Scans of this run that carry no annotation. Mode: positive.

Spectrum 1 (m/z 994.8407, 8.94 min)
59.062 3
100.112 11
102.128 2
184.069 7
282.271 6
851.691 2
877.728 17
907.739 7
909.715 100
912.739 30
934.659 18
977.711 5
991.631 10

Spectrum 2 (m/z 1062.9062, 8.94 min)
102.130 3
184.077 6
308.291 11
310.306 8
413.267 6
672.590 8
672.625 100
780.573 4

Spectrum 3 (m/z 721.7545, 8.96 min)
59.064 9
88.113 20
184.072 1
266.284 3
335.230 4
336.213 1
369.347 17
370.354 27
397.268 1
424.387 1
447.351 1
448.340 1
451.227 6
580.535 25
634.653 22
686.547 3
686.601 5
704.585 7
719.193 3
721.756 100

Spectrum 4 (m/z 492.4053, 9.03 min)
60.080 4
88.116 3
102.130 100
363.154 10
363.173 10
419.236 15
475.296 8
475.311 4
492.405 63

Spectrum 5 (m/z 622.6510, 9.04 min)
268.298 14
282.319 26
321.288 22
325.303 34
604.640 5
604.666 20
622.656 100

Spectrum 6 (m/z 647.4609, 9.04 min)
370.345 4
647.461 100

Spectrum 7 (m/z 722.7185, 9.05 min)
59.063 15
147.115 7
161.134 6
175.144 5
203.177 6
229.185 5
369.351 100
370.351 7
425.358 33
425.375 5
439.383 4
449.373 9
452.231 5
463.387 5
479.415 4
505.413 11
519.448 5
533.460 16
547.468 4
561.480 4
575.499 12
589.517 4
607.541 6
607.568 23
671.569 26
687.599 11
705.509 6
722.711 53

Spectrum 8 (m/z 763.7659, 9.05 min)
59.065 5
83.088 3
100.114 21
184.072 28
185.082 4
264.268 5
278.285 4
282.276 4
370.357 5
468.407 3
507.343 4
602.518 6
616.641 2
628.653 6
646.655 100
664.657 39
664.677 8
746.579 17

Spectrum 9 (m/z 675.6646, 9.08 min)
360.355 19
640.628 100
675.666 13

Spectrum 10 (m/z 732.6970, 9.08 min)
88.112 13
161.127 1
177.111 7
184.074 42
369.351 18
370.357 24
371.358 13
547.320 20
547.348 10
732.707 100

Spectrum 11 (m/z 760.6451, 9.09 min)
124.997 4
184.074 100
185.077 11
339.289 5
461.360 21
463.361 12
465.386 9
465.402 12
467.397 7
489.402 5
493.433 4
543.433 4
545.469 4
573.483 15
601.516 4
601.551 8
743.609 16
743.642 7
760.647 81

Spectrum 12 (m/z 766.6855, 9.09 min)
88.114 4
100.113 8
102.126 1
184.075 3
490.405 1
579.551 2
581.565 2
681.624 1
681.646 3
766.690 100

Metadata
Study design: Rats selectively bred for low (LCR) or high (HCR) running capacity were sampled at rest or after 10 minutes of exercise. Mitochondria isolated from gastrocnemius muscle were profiled by lipidomics-style LC-MS. The design compares exercise versus rest and the two lines.
Method: positive mode
Run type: pooled QC
Data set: Metabolomics Workbench ST000671 - GNPS - LCR/HCR rat mitochondrial study
Tags: Metabolomics Workbench, ST000671, MS analysis
